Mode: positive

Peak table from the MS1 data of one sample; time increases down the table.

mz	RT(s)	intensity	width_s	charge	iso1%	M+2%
413.337	329	6.0e4	3	1	21	3
302.305	330	4.4e4	2	1	18	-
468.309	330	1.4e4	3	1	26	-
232.929	331	9.1e4	1	-	-	-
279.096	331	4.7e4	2	1	7	-
298.043	331	2.8e4	2	-	-	-
198.940	331	1.4e4	8	1	14	-
188.920	331	1.2e4	1	-	-	-
318.879	331	1.1e4	2	-	-	-
101.951	331	9.3e3	12	-	-	-
158.028	331	2.6e4	121	-	-	-
539.207	331	1.1e4	3	1	27	-
318.301	332	3.1e4	3	1	19	-
357.279	332	7.0e4	3	1	20	3
531.266	332	7.6e3	3	1	30	-
256.168	333	1.0e4	3	1	16	-
272.200	333	4.6e4	3	-	-	-
273.207	333	7.8e3	3	-	-	-
288.200	334	2.1e4	3	1	16	-
272.933	335	6.6e3	4	-	-	-
455.383	335	8.1e3	3	1	28	-
426.261	336	1.0e4	3	1	21	-
272.936	336	6.7e3	5	-	-	-
359.239	337	6.8e4	3	1	17	3
175.133	337	7.0e3	3	-	-	-
354.284	337	9.1e4	3	1	15	2
382.317	337	1.4e4	3	1	20	-
337.105	337	9.7e4	3	1	15	2
253.633	337	3.6e4	3	2	23	-
552.260	337	8.4e3	3	1	28	-
104.107	338	3.4e4	3	1	5	-
490.288	338	1.8e4	3	1	22	-
236.643	338	9.8e3	3	2	28	-
357.279	339	5.8e4	3	1	20	-
263.198	339	1.1e4	3	-	-	-
236.640	339	8.9e3	4	2	30	-
452.278	340	7.8e3	3	-	-	-
266.641	341	6.9e3	3	-	-	-
228.270	341	5.7e4	3	-	-	-
476.278	343	1.6e4	3	1	25	-
300.290	343	3.5e4	2	1	19	-
284.292	343	1.6e4	1	1	14	-
322.271	343	1.6e4	2	-	-	-
252.269	343	8.1e3	3	-	-	-
264.268	343	6.6e3	3	-	-	-
272.936	343	6.5e3	8	-	-	-
518.324	344	1.0e5	3	1	23	4
149.061	345	2.8e4	3	1	9	-
118.065	345	1.6e4	108	1	9	-
416.337	346	1.4e4	3	1	23	-
512.335	346	6.9e3	3	-	-	-
279.092	346	8.2e3	18	-	-	-
410.266	346	1.7e4	3	1	23	-
434.266	346	8.7e3	3	1	24	-
447.179	347	1.5e4	3	1	19	-
245.615	347	1.4e4	3	-	-	-
474.258	347	1.1e4	3	-	-	-
490.222	347	1.1e4	3	1	21	-
311.257	347	7.6e3	3	1	21	-
374.318	347	6.6e3	3	1	24	-
242.285	347	1.5e4	4	1	18	-
266.641	348	6.5e4	3	2	24	-
516.306	348	2.9e4	3	1	20	-
578.278	348	1.2e4	3	1	30	-
494.553	348	1.2e4	2	-	-	-
308.616	348	7.7e3	3	2	32	-
372.310	349	5.4e4	2	1	20	-
478.290	349	6.6e3	3	-	-	-
304.301	349	1.6e4	3	1	20	-
258.278	349	8.7e3	3	1	16	-
255.193	350	8.8e4	3	1	12	-
482.322	350	2.6e4	3	1	22	-
277.236	351	1.7e4	3	1	15	-
322.295	351	1.3e4	3	1	17	-
343.245	352	3.4e4	3	1	15	-
321.262	352	2.0e4	3	-	-	-
511.157	352	1.3e4	3	1	27	-
527.131	352	8.2e3	3	1	26	15
302.305	352	1.9e4	3	1	19	-
478.294	353	3.3e4	3	1	20	5
337.274	353	1.6e4	5	1	26	-
415.353	353	1.0e4	3	1	27	-
355.209	353	8.0e3	3	1	17	-
526.296	353	7.0e3	3	-	-	-
267.139	353	9.9e3	6	-	-	-
361.273	354	1.4e4	5	1	23	-
502.293	354	2.7e4	3	1	25	-
279.647	354	5.7e4	3	2	26	-
542.321	354	3.1e4	2	1	23	-
520.575	354	7.0e3	2	-	-	-
321.623	355	6.8e3	3	2	37	-
544.337	355	3.4e4	3	1	26	5
291.646	356	9.8e3	3	2	32	-
291.197	356	8.1e3	3	-	-	-
440.276	356	1.6e4	3	1	23	-
504.306	357	2.9e4	4	1	20	4
482.551	357	1.3e4	2	-	-	-
566.275	357	1.3e4	3	1	28	-
269.647	357	8.5e3	3	2	24	-
302.616	357	7.4e3	3	2	29	-
260.638	358	5.2e4	3	2	28	-
526.291	358	2.8e4	3	1	26	-
526.295	358	2.8e4	4	1	26	7
398.326	359	1.7e4	5	1	21	-
303.648	359	1.4e4	3	2	31	-
568.337	359	5.4e4	3	1	28	-
579.291	359	1.1e4	5	1	28	-
635.249	359	8.9e3	5	1	26	-
266.638	359	8.9e3	3	-	-	-
619.283	359	7.7e3	2	-	-	-
473.198	360	4.7e4	3	1	19	-
500.272	360	3.7e4	3	-	-	-
337.274	360	2.9e4	3	1	21	5
516.241	360	2.7e4	3	1	21	-
478.514	360	2.3e4	2	-	-	-
460.282	360	1.9e4	3	-	-	-
590.320	360	1.3e4	2	1	25	-
455.187	360	1.2e4	4	1	22	-
524.276	360	7.7e3	3	-	-	-
258.626	360	3.6e4	3	2	24	-
479.187	360	9.8e3	3	-	-	-
497.197	360	9.0e3	2	1	23	-
603.292	360	2.5e4	5	-	-	-
361.271	360	9.7e3	4	1	25	-
457.399	360	9.3e3	3	1	25	-
314.305	360	6.5e3	3	1	21	-
232.930	361	8.0e4	3	-	-	-
298.045	361	3.0e4	2	-	-	-
241.980	361	1.4e4	2	-	-	-
151.035	361	6.8e3	23	-	-	-
643.278	361	1.4e4	4	1	34	21
659.248	361	1.3e4	5	1	28	-
518.289	361	1.3e4	2	2	58	-
604.293	361	9.0e4	3	1	25	4
520.752	361	5.5e4	3	1	26	-
539.316	361	5.1e4	2	2	57	-
271.660	361	4.2e4	3	2	37	-
566.320	361	4.2e4	2	1	23	-
291.646	361	3.8e4	3	2	29	-
558.294	361	3.6e4	2	1	21	8
520.870	361	3.6e4	2	1	51	-
321.624	361	3.5e4	3	2	34	-
542.558	361	3.0e4	2	-	-	-
483.248	361	2.7e4	2	-	-	-
621.287	361	2.7e4	3	1	22	4
330.126	361	1.9e4	4	2	35	-
627.294	361	1.7e4	3	-	-	-
313.634	361	1.2e4	3	2	45	-
459.355	361	1.2e4	3	-	-	-
551.310	361	9.9e3	1	2	50	-
279.092	361	9.9e3	21	-	-	-
588.313	361	9.8e3	3	1	35	-
589.792	361	7.7e3	3	1	22	-
281.645	361	7.5e3	3	-	-	-
319.196	361	7.4e3	4	1	19	-
436.282	362	7.0e4	4	1	17	-
364.321	363	2.8e4	3	1	22	5
480.344	363	7.3e3	4	1	25	-
369.351	364	2.2e4	55	1	27	-
141.000	364	9.7e3	107	-	-	-
184.002	365	8.8e3	7	-	-	-
330.335	365	1.3e4	3	1	22	-
426.294	365	8.7e3	3	1	27	-
386.327	366	1.2e4	2	1	24	-
448.344	366	3.7e4	2	1	28	4
466.294	366	3.7e4	3	1	21	-
81.521	367	1.8e4	105	-	-	-
231.621	367	1.5e4	3	-	-	-
235.169	367	3.5e4	3	-	-	-
468.345	367	2.5e4	3	1	25	4
446.263	367	1.1e4	3	1	21	-
419.186	367	8.4e3	3	1	18	-
508.341	368	9.1e4	3	1	20	3
273.646	368	1.6e4	3	2	30	-
530.321	368	1.2e4	3	1	24	-
246.623	369	2.2e4	3	2	22	-
492.241	369	1.2e4	2	1	16	-
286.310	369	6.5e3	4	1	21	-
313.275	369	9.1e4	3	1	17	2
476.273	369	1.7e4	3	1	25	-
449.196	369	1.1e4	3	1	16	-
279.233	369	3.6e4	4	-	-	-
506.359	369	1.2e4	3	-	-	-
546.355	369	9.3e3	3	1	25	-
570.353	369	9.3e3	2	1	31	-
494.290	370	6.8e3	2	2	61	-
457.201	370	1.4e4	3	1	20	-
484.279	370	1.1e4	3	1	26	-
184.074	370	5.5e4	3	-	-	-
276.654	370	1.6e4	4	2	29	-
250.627	370	8.5e3	3	-	-	-
502.343	370	6.7e3	2	1	28	-
340.320	370	6.6e3	6	1	23	-
580.292	370	8.6e4	3	1	24	5
515.312	370	4.6e4	2	2	53	-
496.745	370	4.2e4	3	1	13	-
534.294	370	4.0e4	3	1	21	9
518.554	370	3.3e4	2	-	-	-
309.624	370	3.3e4	3	2	30	-
603.298	370	3.0e4	3	-	-	-
597.281	370	2.4e4	3	1	26	-
240.099	370	2.3e4	3	-	-	-
496.859	370	2.2e4	2	1	39	-
459.248	370	2.0e4	3	1	21	-
336.221	370	1.7e4	3	-	-	-
301.634	370	1.3e4	3	2	35	-
295.192	370	7.5e3	3	1	17	-
104.106	371	8.7e4	6	-	-	-
268.660	371	1.8e4	3	2	30	-
280.170	371	1.1e4	3	2	41	-
564.313	371	9.8e3	3	1	34	-
466.291	372	7.3e3	3	1	26	-
124.087	374	2.8e4	69	-	-	-
399.769	374	6.7e3	69	1	20	-
303.231	374	2.5e4	3	-	-	-
478.321	374	1.2e4	3	-	-	-
840.561	374	1.1e4	3	1	47	12
184.002	374	8.2e3	3	-	-	-
371.265	374	6.6e3	32	-	-	-
504.308	375	2.1e4	3	1	22	-
796.540	375	3.9e4	3	1	34	9
90.507	375	1.0e4	55	-	-	-
642.361	375	8.6e3	4	1	35	-
292.653	375	1.8e4	2	2	31	-
546.355	376	9.2e4	3	1	24	-
600.350	376	2.2e4	3	1	24	-
757.468	376	2.0e4	3	-	-	-
568.337	376	4.4e4	2	1	23	6
336.311	376	2.8e4	2	1	18	-
782.565	376	1.7e4	2	1	34	-
725.554	376	7.8e3	2	1	48	-
331.179	376	6.9e3	3	-	-	-
291.254	376	5.1e4	2	1	16	-
538.246	376	1.7e4	2	-	-	-
151.096	376	1.2e4	2	-	-	-
329.209	376	9.0e3	3	-	-	-
555.237	376	8.9e3	2	-	-	-
390.337	376	8.4e3	2	-	-	-
265.596	376	8.1e3	3	2	25	-
375.200	376	7.0e3	4	-	-	-
449.198	377	1.0e5	2	1	16	-
473.269	377	7.6e4	2	2	41	-
357.262	377	5.5e4	3	1	16	-
335.278	377	4.1e4	2	-	-	-
454.788	377	2.7e4	2	-	-	-
255.628	377	2.5e4	2	2	22	-
490.224	377	2.0e4	3	1	21	-
603.298	377	1.5e4	2	1	23	19
472.214	377	1.2e4	3	-	-	-
492.742	377	1.0e4	2	-	-	-
465.277	377	9.7e3	2	2	56	-
288.600	377	7.9e3	3	-	-	-
510.215	377	7.7e3	2	-	-	-
375.205	377	6.7e3	2	-	-	-
454.679	377	5.1e4	2	1	24	-
713.443	377	4.5e4	3	1	33	7
945.525	377	4.0e4	2	1	40	11
513.261	377	2.2e4	2	2	43	-
282.277	377	2.1e4	3	1	19	-
433.232	377	1.6e4	3	1	18	-
259.150	377	1.3e4	2	-	-	-
907.574	377	1.3e4	2	1	43	-
436.495	377	7.1e3	2	-	-	-
739.907	377	1.3e4	2	2	67	-
993.117	377	1.1e4	3	-	-	-
450.359	377	1.1e4	3	1	25	-
505.277	377	9.7e3	2	2	55	-
987.570	378	9.1e4	2	1	43	-
486.301	378	3.2e4	2	2	59	-
971.596	378	1.3e4	2	1	55	32
472.768	378	1.2e4	2	-	-	-
463.763	378	9.5e3	2	2	37	-
647.437	378	8.9e3	4	1	38	-
494.517	378	7.4e3	2	-	-	-
792.432	378	7.2e3	3	2	86	-
988.069	378	6.7e3	2	-	-	-
669.418	378	7.4e4	3	1	27	6
752.942	378	1.2e4	3	1	44	-
760.928	378	7.5e3	2	2	66	-
276.650	378	7.1e4	3	-	-	-
280.170	378	4.5e4	4	1	25	-
581.293	378	4.3e4	2	1	16	-
366.336	378	3.4e4	3	1	25	-
482.738	378	1.2e4	4	2	41	-
685.390	378	8.8e3	3	1	32	-
990.121	378	7.8e3	2	2	60	-
981.628	378	6.7e3	2	2	132	-
991.989	379	9.8e4	2	1	29	11
496.970	379	8.2e4	3	-	-	-
499.208	379	5.8e4	3	-	-	-
356.529	379	4.8e4	3	3	53	-
500.679	379	3.8e4	2	-	-	-
267.943	379	3.5e4	3	-	-	-
599.690	379	2.7e4	2	-	-	-
992.241	379	2.7e4	2	-	-	-
992.110	379	1.9e4	2	-	-	-
992.402	379	1.6e4	2	-	-	-
177.957	379	1.6e4	5	-	-	-
522.797	379	1.2e4	3	1	35	-
374.188	379	1.1e4	4	-	-	-
342.336	379	8.8e3	4	1	25	-
926.515	379	8.3e3	3	1	43	-
268.318	379	7.3e3	3	-	-	-
291.617	379	7.2e3	3	2	27	-
730.406	379	7.1e3	3	2	64	-
159.947	379	6.9e3	4	-	-	-
518.555	379	9.6e4	5	-	-	-
625.394	379	8.0e4	3	1	25	5
515.545	379	6.5e4	3	-	-	-
754.990	379	6.2e4	3	2	97	-
184.074	379	6.0e4	4	-	-	-
524.302	379	5.2e4	3	2	32	-
502.107	379	3.3e4	3	-	-	-
763.263	379	2.4e4	2	2	91	-
269.647	379	2.4e4	3	-	-	-
517.312	379	2.1e4	3	-	-	-
525.300	379	2.1e4	3	-	-	-
289.177	379	2.0e4	4	2	39	-
771.962	379	1.7e4	2	2	76	-
518.732	379	1.6e4	4	-	-	-
269.160	379	1.5e4	2	-	-	-
351.202	379	1.2e4	3	3	64	-
521.640	379	1.2e4	3	3	68	-
500.983	379	1.2e4	2	-	-	-
485.774	379	1.1e4	3	-	-	-
516.048	379	1.1e4	2	-	-	-
641.369	379	8.7e3	3	-	-	-
478.552	379	8.2e3	1	-	-	-
603.410	379	8.1e3	4	-	-	-
997.680	379	7.7e3	3	1	38	-
507.553	379	7.3e3	2	-	-	-
796.974	379	7.2e3	3	-	-	-
543.275	379	6.7e3	3	2	62	-
526.300	379	5.3e4	3	2	53	-
805.960	379	8.4e3	3	-	-	-
502.287	380	2.5e4	3	-	-	-
564.315	380	2.1e4	5	1	32	-
444.368	380	1.3e4	3	1	30	-
565.784	380	1.1e4	4	2	59	-
297.150	380	1.1e4	4	2	38	-
534.790	380	1.0e4	4	1	29	-
557.292	380	6.7e3	3	-	-	-
765.977	380	2.8e4	4	2	91	-
797.475	380	1.2e4	4	2	79	-
805.465	380	1.0e4	3	2	76	-
277.665	380	1.0e4	3	2	35	-
581.367	380	8.4e4	3	1	25	4
520.328	380	4.7e4	5	1	12	-
597.282	380	3.5e4	6	1	28	6
277.154	380	2.0e4	5	-	-	-
775.985	380	1.7e4	2	2	81	-
559.383	380	1.3e4	3	-	-	-
557.797	380	1.2e4	4	2	48	-
240.099	380	9.3e3	5	-	-	-
788.983	380	6.6e3	4	2	93	-
528.321	381	4.6e4	2	2	41	-
309.625	381	4.2e4	6	2	30	-
318.612	381	7.0e3	4	-	-	-
522.589	381	2.7e4	2	-	-	-
301.634	381	1.5e4	6	2	36	-
318.621	381	7.3e3	3	-	-	-
318.117	381	7.1e3	6	-	-	-
280.657	381	7.5e4	2	-	-	-
603.297	381	1.8e4	3	1	19	-
606.309	381	1.2e4	3	1	26	-
560.413	381	9.4e3	3	1	28	-
272.666	381	8.9e3	3	1	26	-
532.619	381	8.9e3	2	-	-	-
400.546	382	5.1e4	2	1	13	-
332.331	382	3.4e4	3	1	23	-
555.291	382	6.9e3	5	1	25	-
471.331	382	3.6e4	3	-	-	-
399.250	382	2.6e4	3	-	-	-
488.583	382	9.7e3	2	-	-	-
400.704	382	9.0e3	2	-	-	-
509.287	382	7.5e3	3	-	-	-
421.233	382	3.6e4	3	-	-	-
472.361	382	2.8e4	3	-	-	-
516.386	382	1.5e4	2	1	27	-
422.325	382	1.3e4	3	1	22	-
427.306	383	4.2e4	3	-	-	-
428.332	383	2.2e4	4	1	25	-
383.278	383	2.9e4	3	-	-	-
271.154	383	1.2e4	3	-	-	-
384.307	383	9.9e3	4	-	-	-
214.918	383	2.1e4	5	-	-	-
317.208	383	1.2e4	3	-	-	-
337.273	383	1.0e4	5	1	24	-
123.040	383	8.1e3	6	-	-	-
547.235	383	7.0e3	4	-	-	-
125.987	384	8.3e4	5	-	-	-
81.521	384	1.7e4	6	-	-	-
473.266	384	9.9e3	5	1	24	-
140.999	384	8.6e3	7	-	-	-
570.340	384	8.1e3	3	1	29	-
371.266	384	7.9e3	7	2	43	-
167.012	384	7.4e3	5	-	-	-
124.086	384	2.5e4	6	1	15	-
97.991	384	2.0e4	6	-	-	-
84.960	384	1.7e4	5	-	-	-
